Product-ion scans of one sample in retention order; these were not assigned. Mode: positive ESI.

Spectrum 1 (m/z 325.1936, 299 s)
<Mz>125.0953 137.1000 155.1051 173.1181 179.1083 181.1212 183.0993 189.1109 193.1212 195.1086 207.1387 225.1115 289.1827 291.1942 305.1832 307.2018 323.1890 323.2549</Mz>
<ab>62 27 26 27 54 31 47 43 61 41 100 31 35 37 33 28 54 38</ab>

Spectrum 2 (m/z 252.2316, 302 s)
<Mz>95.0854 100.1076 113.0754 115.0459 119.0816 133.0905 137.1019 138.1267 151.1407 161.1247 169.0938 176.0817 189.1231 217.1626 229.0819 235.1576 235.1816 235.2126</Mz>
<ab>75 82 81 49 48 57 48 59 72 100 69 87 63 88 63 86 51 66</ab>

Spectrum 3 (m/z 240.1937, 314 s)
<Mz>88.1105 95.0825 99.0441 104.0308 105.0363 121.0961 125.0960 153.0896 163.0741 164.0789 170.1181 177.1011 177.1668 212.1348 212.1952 222.1292 223.1493 240.1948</Mz>
<ab>2 3 4 2 10 2 2 3 31 5 3 2 2 2 6 2 2 100</ab>

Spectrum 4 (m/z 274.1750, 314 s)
<Mz>105.0690 107.0113 120.0845 153.0747 153.0947 153.1107 159.1172 165.0812 173.1274 175.0976 209.1886 212.2307 214.1179 217.1508 246.1923 247.2049 255.1220 256.2474</Mz>
<ab>100 29 31 21 23 25 26 31 23 18 23 28 28 21 21 38 17 40</ab>

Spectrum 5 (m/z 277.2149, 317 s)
<Mz>95.0345 95.0901 109.1011 111.0855 121.0933 127.1097 167.1040 173.1322 175.1452 179.1036 179.1347 197.1576 207.1379 219.2032 241.1746 242.2155 261.2177 262.2256</Mz>
<ab>22 20 63 22 24 100 28 20 24 26 34 27 22 29 33 30 53 20</ab>

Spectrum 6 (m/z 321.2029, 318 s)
<Mz>151.0904 159.1162 189.1008 197.0066 209.0510 215.0023 229.1993 259.1465 259.1791 263.2231 283.2784 284.2962 301.2090 303.2313 305.1865 319.1812 319.3017 321.2061</Mz>
<ab>9 8 9 7 8 10 8 8 11 10 12 7 9 7 10 10 24 100</ab>

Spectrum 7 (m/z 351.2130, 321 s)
<Mz>167.1050 168.1093 175.0939 207.0992 208.1091 209.1180 221.0982 221.1166 222.1147 234.1161 249.1487 263.1199 265.1471 273.0610 292.2018 333.1328 349.1931 351.2110</Mz>
<ab>10 5 5 100 11 7 21 24 8 7 4 19 5 5 5 5 24 78</ab>

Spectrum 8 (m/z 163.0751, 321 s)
<Mz>105.0372 161.1097 163.0719</Mz>
<ab>22 4 100</ab>

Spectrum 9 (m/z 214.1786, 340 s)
<Mz>83.0489 85.0608 88.1147 99.0698 99.0855 119.0879 141.0890 159.0360 159.1139 168.0811 174.9844 193.0064 195.1870 197.1368 214.1791</Mz>
<ab>11 10 34 10 6 5 13 11 11 10 8 5 15 9 100</ab>

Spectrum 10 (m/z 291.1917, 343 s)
<Mz>109.0990 247.2096 275.1995 291.1903</Mz>
<ab>1 1 2 100</ab>

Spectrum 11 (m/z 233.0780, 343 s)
<Mz>93.0562 95.0534 100.9831 101.0111 102.0230 111.1231 135.1198 149.1286 163.0427 179.0282 211.0286 215.1865 233.0779</Mz>
<ab>3 1 3 3 2 2 2 1 2 2 2 4 100</ab>

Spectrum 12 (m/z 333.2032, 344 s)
<Mz>93.0715 105.0328 109.0968 123.0896 135.1251 149.0227 149.0596 150.0656 155.1005 165.0934 173.1057 233.2217 261.1059 291.1778 291.1973 297.2415 331.1842 333.2007</Mz>
<ab>5 9 6 5 5 8 71 9 4 5 4 4 5 5 6 5 5 100</ab>

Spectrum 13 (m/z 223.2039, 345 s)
<Mz>93.0698 95.0796 97.1023 109.1028 119.0305 121.0877 121.1013 125.0938 126.1056 137.1300 147.1207 149.0196 153.9493 165.0466 195.0492 198.0668 200.9485 207.1365</Mz>
<ab>51 64 43 77 31 70 98 100 67 32 31 35 57 45 46 49 65 72</ab>

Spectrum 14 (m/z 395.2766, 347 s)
<Mz>151.1157 155.1093 173.1008 185.0573 193.1243 211.1516 214.1636 229.1994 295.2328 325.1692 333.2049 343.1680 362.2454 366.2442 393.1000 393.1326 393.2701 395.2777</Mz>
<ab>6 8 5 5 4 5 4 5 6 5 5 7 5 5 8 6 5 100</ab>

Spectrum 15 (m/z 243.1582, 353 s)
<Mz>85.0650 91.0532 109.1036 119.0701 123.1208 177.1429 183.1519 187.1354 209.0842 229.1357 243.1621</Mz>
<ab>5 8 6 6 9 5 2 11 7 9 100</ab>

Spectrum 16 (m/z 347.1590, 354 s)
<Mz>119.0849 138.0954 147.1013 206.1149 235.0138 243.0976 243.1691 248.1924 263.2311 291.0694 291.0992 319.1864 328.2156 328.2887 345.1627 345.2176 345.2457 347.1542</Mz>
<ab>8 7 9 9 8 7 12 7 13 12 8 8 9 6 11 11 8 100</ab>

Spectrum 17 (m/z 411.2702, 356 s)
<Mz>169.0454 170.0558 183.0436 183.0618 188.0306 211.0851 224.2046 241.1004 255.1179 269.1346 281.1359 295.1520 296.1295 393.2369 393.2628 394.2657 395.2779 411.2711</Mz>
<ab>35 5 4 4 8 4 12 7 6 4 17 12 4 4 3 3 3 100</ab>

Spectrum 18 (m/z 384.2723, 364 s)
<Mz>99.0533 102.0499 130.0499 137.0846 139.0918 148.0618 149.0628 207.1264 219.2085 225.1713 237.2223 310.1426 348.9317 365.2648 366.2637 367.2943 382.2849 384.2691</Mz>
<ab>5 15 59 6 5 100 14 5 5 5 20 5 5 6 21 6 9 83</ab>

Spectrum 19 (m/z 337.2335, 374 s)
<Mz>105.0290 135.0782 149.0936 192.1155 220.0993 221.1136 222.1137 223.1277 235.1362 240.0943 249.1461 279.2295 318.2425 319.2172 321.2350 337.2320</Mz>
<ab>2 3 5 2 2 67 6 5 6 2 9 3 2 12 4 100</ab>

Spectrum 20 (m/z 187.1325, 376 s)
<Mz>91.0514 133.1049 139.1098 168.1301 169.1243</Mz>
<ab>42 42 45 36 100</ab>

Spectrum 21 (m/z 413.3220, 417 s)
<Mz>95.0827 102.0568 121.1020 123.1208 126.1378 130.0482 142.0915 159.0974 171.1153 227.1602 241.1475 243.1596 251.1659 293.2208 296.1990 411.2646 411.3293 413.3189</Mz>
<ab>2 2 2 2 2 3 2 2 2 2 2 2 3 3 2 2 3 100</ab>

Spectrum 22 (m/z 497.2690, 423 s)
<Mz>133.0887 170.1122 173.1328 183.1067 189.1118 215.1317 225.2048 229.1448 245.2294 263.2239 283.1771 309.1985 309.2606 477.3130 479.3117 479.3777 494.3799 495.3552</Mz>
<ab>51 51 50 46 96 44 45 44 69 88 100 42 41 61 51 69 60 41</ab>

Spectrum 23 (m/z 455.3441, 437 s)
<Mz>109.1058 125.0948 161.1351 189.1134 191.1793 215.1430 227.1263 271.1597 277.2217 295.2359 413.3773 421.3503 435.3518 437.3324 438.3403 439.3491 453.3217 455.3476</Mz>
<ab>3 3 4 4 3 4 5 3 5 3 7 12 3 6 4 14 7 100</ab>

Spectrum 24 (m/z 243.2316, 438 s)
<Mz>83.0859 85.0943 89.0617 97.1053 103.0748 109.0929 111.0747 113.9492 131.1129 171.0934 211.7557 243.2289</Mz>
<ab>8 19 13 10 4 11 8 9 4 7 7 100</ab>

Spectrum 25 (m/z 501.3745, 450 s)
<Mz>134.0098 166.0953 171.0998 218.1061 241.2135 259.1345 261.1115 297.2602 302.1860 313.2680 339.2762 343.2119 385.3377 481.3034 481.3503 482.3795 498.2599 499.3582</Mz>
<ab>40 48 71 43 37 36 48 36 44 35 37 59 45 53 72 100 36 44</ab>

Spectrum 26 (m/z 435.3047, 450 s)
<Mz>107.0832 184.1744 217.1992 221.1040 231.1737 259.2014 263.2319 277.1489 278.2120 279.2343 320.2635 324.1407 380.3018 391.2149 415.3288 417.2924 433.2751 435.3026</Mz>
<ab>54 61 62 52 59 50 54 58 68 81 59 75 50 56 56 100 80 67</ab>

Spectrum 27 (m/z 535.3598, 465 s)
<Mz>95.0877 111.0406 112.0283 185.0923 224.2061 225.0738 234.1501 239.0952 242.2120 251.1434 251.2325 254.1123 283.1560 519.3707 533.2901 533.3301 533.3831 535.3597</Mz>
<ab>5 3 3 3 3 3 3 3 5 4 5 3 4 5 5 6 17 100</ab>

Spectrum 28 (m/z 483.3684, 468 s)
<Mz>97.1041 109.0992 125.0973 168.1269 168.1455 173.1170 187.1286 189.1073 202.1438 227.1297 239.2446 366.2974 367.3036 368.3070 464.3617 481.2651 481.3513 483.3690</Mz>
<ab>6 7 9 4 4 5 5 16 10 13 4 36 8 5 5 5 16 100</ab>

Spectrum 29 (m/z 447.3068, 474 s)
<Mz>99.0826 124.0396 157.1266 179.0632 183.1118 183.1814 288.2037 303.2258 345.1484 349.2266 360.2964 390.1761 426.3543 427.3762 429.3075 445.2243 445.3241 445.3678</Mz>
<ab>12 16 13 17 14 17 19 100 13 15 17 13 13 17 14 93 22 44</ab>

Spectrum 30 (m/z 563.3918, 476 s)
<Mz>95.0906 111.0830 135.1188 213.1385 219.2128 251.1982 255.2250 263.2065 263.2200 269.0810 279.2306 317.2208 325.1754 375.2567 546.4188 561.3369 561.3762 563.3905</Mz>
<ab>30 25 27 23 25 32 24 26 26 24 36 26 24 25 29 54 70 100</ab>

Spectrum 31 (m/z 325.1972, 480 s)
<Mz>84.0812 95.0434 163.1217 179.8365 185.1279 199.1659 224.1962 247.2179 247.2470 263.1779 265.2485 269.1046 270.0202 273.8859 306.2905 309.1277 325.1969</Mz>
<ab>3 4 5 1 4 5 2 3 2 1 4 4 1 1 3 3 100</ab>

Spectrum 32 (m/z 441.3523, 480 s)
<Mz>101.0505 124.1230 143.1031 163.1510 173.0993 187.1530 194.1127 205.1577 205.1997 245.1921 385.3216 405.3174 421.3019 425.2945 425.3419 439.2748 439.3311 441.3568</Mz>
<ab>6 7 10 6 5 5 5 5 5 5 5 6 7 11 25 5 10 100</ab>

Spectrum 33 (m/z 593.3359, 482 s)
<Mz>95.0855 121.1040 161.0950 168.1314 195.1363 199.1730 214.1564 285.1715 293.2103 295.2182 320.2324 361.3002 463.1701 537.2618 590.4665 591.4288 591.4700 593.3331</Mz>
<ab>12 12 11 13 10 10 10 10 20 11 11 11 10 25 36 33 34 100</ab>

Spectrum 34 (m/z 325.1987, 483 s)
<Mz>97.0942 111.1192 128.1052 149.0961 186.2191 190.1247 226.2227 235.1302 247.2232 265.2589 266.2596 269.1246 279.2111 283.2629 284.2150 323.1305 323.2089 325.1947</Mz>
<ab>3 4 4 3 3 3 3 3 3 5 5 3 4 5 4 4 4 100</ab>

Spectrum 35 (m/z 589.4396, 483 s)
<Mz>135.1167 177.1066 222.2346 241.1814 243.2162 277.2180 279.2359 291.1926 294.2021 295.2331 321.2525 335.2062 348.2354 353.2337 395.1614 477.3900 587.3962 587.4476</Mz>
<ab>52 43 38 57 42 57 85 59 39 72 42 72 40 43 40 45 78 100</ab>

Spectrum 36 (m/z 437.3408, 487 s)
<Mz>105.0542 110.1028 155.1282 157.1272 165.0545 171.0705 172.1248 191.1759 201.1746 205.1627 213.1227 223.1641 233.1991 247.1784 267.1774 403.3430 421.3453 437.3382</Mz>
<ab>6 7 6 7 7 6 6 6 8 5 5 6 5 8 6 8 7 100</ab>

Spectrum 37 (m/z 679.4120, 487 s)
<Mz>115.0770 117.0883 159.1394 175.0991 175.1352 223.1702 225.1839 233.1747 291.2026 337.0981 349.2438 354.1562 365.1318 367.2152 369.2217 495.3718 677.4019 677.4747</Mz>
<ab>39 98 53 47 88 42 47 61 48 39 34 39 100 35 37 39 74 58</ab>

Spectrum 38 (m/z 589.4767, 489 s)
<Mz>82.0879 109.0909 233.1826 249.0991 279.2346 289.1823 291.1913 305.1333 307.1604 308.2021 319.1115 320.2158 335.2231 336.1694 362.2369 587.3207 587.3943 587.4337</Mz>
<ab>16 14 16 30 14 14 28 17 16 20 20 26 16 15 17 14 71 100</ab>

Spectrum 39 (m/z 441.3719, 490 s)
<Mz>133.0973 186.0709 201.1686 213.1452 215.1814 227.1077 255.2203 269.2198 281.2903 287.1700 291.2127 296.2273 299.2453 416.0440 424.3320 439.2799 439.3516 441.3655</Mz>
<ab>10 8 13 9 11 10 10 11 9 11 8 10 11 13 9 13 14 100</ab>

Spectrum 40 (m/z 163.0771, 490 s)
<Mz>105.0243 163.0776</Mz>
<ab>51 100</ab>

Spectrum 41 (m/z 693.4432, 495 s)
<Mz>110.0263 165.0607 175.0932 201.1540 226.2169 227.1302 335.1378 340.2904 415.2279 417.2921 509.3789 679.4481 690.4018 690.4933 691.4092 691.4571 691.5074 693.4520</Mz>
<ab>14 12 15 12 14 13 16 14 49 16 23 13 23 29 13 25 100 13</ab>

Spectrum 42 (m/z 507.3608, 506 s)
<Mz>95.0686 95.0887 227.1227 229.1177 229.1437 229.1851 247.2520 261.1252 279.2232 301.2502 320.2223 335.2100 338.2721 349.1593 490.3375 505.3134 505.3853 507.3617</Mz>
<ab>18 17 36 25 52 16 18 16 16 22 16 17 16 16 20 29 34 100</ab>

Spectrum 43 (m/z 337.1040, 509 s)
<Mz>109.1008 135.1154 163.1477 170.1622 183.1700 187.1391 197.1472 226.2057 233.2279 279.1526 279.2376 282.2711 296.3320 299.1606 303.3212 321.3151 335.1690 337.1001</Mz>
<ab>2 3 2 2 1 1 1 1 1 2 1 1 2 2 2 5 1 100</ab>

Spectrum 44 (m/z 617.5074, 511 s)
<Mz>122.0601 219.2120 247.2082 303.2929 313.2747 319.2210 320.2236 335.2108 379.2745 427.3497 477.3566 505.4008 520.4048 525.4643 599.4810 600.4958 615.4542 617.5127</Mz>
<ab>6 8 7 6 5 20 9 8 8 10 7 8 5 5 8 6 60 100</ab>

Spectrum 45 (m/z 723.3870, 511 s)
<Mz>116.1064 129.0344 244.1839 373.2538 398.3117 408.3296 439.2529 439.2935 481.1481 509.3889 611.2572 621.3187 667.3347 720.4808 721.3784 721.4771 721.5360 723.3847</Mz>
<ab>10 9 9 10 10 9 13 13 23 14 11 12 14 12 11 12 10 100</ab>

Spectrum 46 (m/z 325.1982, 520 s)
<Mz>153.0737 229.1975 241.1465 247.1705 261.8884 269.0784 269.1093 269.1413 307.2479 325.1957</Mz>
<ab>3 4 2 2 3 1 2 2 2 100</ab>

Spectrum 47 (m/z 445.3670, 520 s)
<Mz>135.0829 161.0947 165.0897 165.1111 167.0416 203.1062 205.0827 217.1180 231.1361 232.2072 233.1982 315.2177 389.1710 411.3656 427.3337 443.3404 443.3678 445.3736</Mz>
<ab>20 24 25 23 44 50 26 18 28 18 21 20 20 25 31 53 36 100</ab>

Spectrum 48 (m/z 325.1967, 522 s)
<Mz>81.0657 141.9474 168.1503 257.2641 309.2308 323.3068 325.1991</Mz>
<ab>4 3 3 3 3 2 100</ab>

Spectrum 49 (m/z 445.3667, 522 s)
<Mz>109.1039 111.1107 113.1301 142.0746 152.0845 165.0567 165.0834 165.0957 187.1406 203.1865 217.1951 253.1512 285.0768 291.1748 390.1818 427.3491 443.3322 445.3611</Mz>
<ab>20 11 15 19 11 13 17 26 19 14 14 15 11 12 16 33 45 100</ab>

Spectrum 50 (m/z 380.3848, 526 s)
<Mz>85.1027 123.1178 172.1684 193.1558 212.1810 214.1676 221.8034 224.2155 226.2159 238.2041 243.1406 269.2835 303.1518 338.3239 343.2082 352.3337 364.3185 380.3877</Mz>
<ab>10 5 8 9 7 9 6 5 8 6 8 10 7 11 8 6 10 100</ab>

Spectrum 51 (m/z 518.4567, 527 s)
<Mz>99.0839 138.1170 149.0421 233.0886 233.1156 235.1288 236.1793 236.2018 275.1971 344.2545 402.3293 402.3699 403.3793 418.3640 420.3897 421.3850 516.3992 518.4551</Mz>
<ab>9 4 4 5 6 6 6 10 4 4 12 39 12 7 18 10 5 100</ab>

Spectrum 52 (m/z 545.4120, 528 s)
<Mz>117.0911 138.1363 162.1001 163.1134 233.1928 264.1577 264.1938 272.1509 277.1299 285.2230 290.1602 291.1105 291.1903 298.2873 323.2695 337.1994 447.3833 529.3410</Mz>
<ab>62 81 71 62 62 66 62 71 52 57 53 100 55 48 53 55 55 62</ab>

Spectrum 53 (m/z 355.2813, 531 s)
<Mz>127.1494 165.1338 217.0599 285.2544 310.2983 317.3254 353.2009 355.2787</Mz>
<ab>9 9 7 10 9 11 8 100</ab>

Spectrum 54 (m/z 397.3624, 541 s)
<Mz>97.1106 159.1092 214.1694 252.2315 309.3129 323.2548 340.1014 376.3334 376.9722 377.0573 379.3416 379.3927 395.2430 395.3084 395.3406 395.3783 397.3671</Mz>
<ab>14 27 20 12 26 25 22 13 7 9 10 23 21 25 37 100 15</ab>

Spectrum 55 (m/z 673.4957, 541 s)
<Mz>161.1429 184.0758 188.1299 207.0697 233.1861 237.1320 285.2343 333.1901 337.2091 375.2513 428.2997 432.2760 445.3994 502.3813 653.5018 671.4630 671.5193 673.4907</Mz>
<ab>38 50 22 29 25 23 24 31 31 36 26 27 26 22 24 33 42 100</ab>

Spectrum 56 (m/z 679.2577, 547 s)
<Mz>117.0912 182.1147 233.1085 241.1842 297.1605 337.0765 337.1077 338.0919 365.1340 366.1104 366.1401 378.1919 673.0511 676.4955 677.4634 677.4937 677.5333 677.5747</Mz>
<ab>5 5 5 6 5 13 40 6 100 7 28 5 5 5 7 6 8 7</ab>

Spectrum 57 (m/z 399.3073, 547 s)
<Mz>109.0959 141.0241 179.1047 213.1146 247.2390 268.2599 293.2130 299.1201 299.1673 341.1943 397.3910 399.3091</Mz>
<ab>11 12 9 9 8 13 13 10 10 5 5 100</ab>

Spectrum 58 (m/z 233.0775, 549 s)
<Mz>111.0808 195.9648 233.0744</Mz>
<ab>14 6 100</ab>

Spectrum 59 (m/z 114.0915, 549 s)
<Mz>114.0526 114.0942 114.1292 114.1656</Mz>
<ab>12 100 7 6</ab>

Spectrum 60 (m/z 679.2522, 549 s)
<Mz>117.0876 165.1715 224.1297 233.0748 279.0531 293.2123 309.1277 325.1995 337.1034 338.1184 365.1318 366.0831 366.1245 367.1280 407.3200 551.3242 676.4990 677.4450</Mz>
<ab>9 5 5 6 6 5 6 5 44 5 100 11 28 9 6 5 11 6</ab>

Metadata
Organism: Homo sapiens
MS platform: maXis
Sample: method: reverse phase C18, positive ESI, maXis II; extract: 80% methanol; clinical group: deceased; treatment: decomposition of donor body outdoors; material: skin swab
Dataset: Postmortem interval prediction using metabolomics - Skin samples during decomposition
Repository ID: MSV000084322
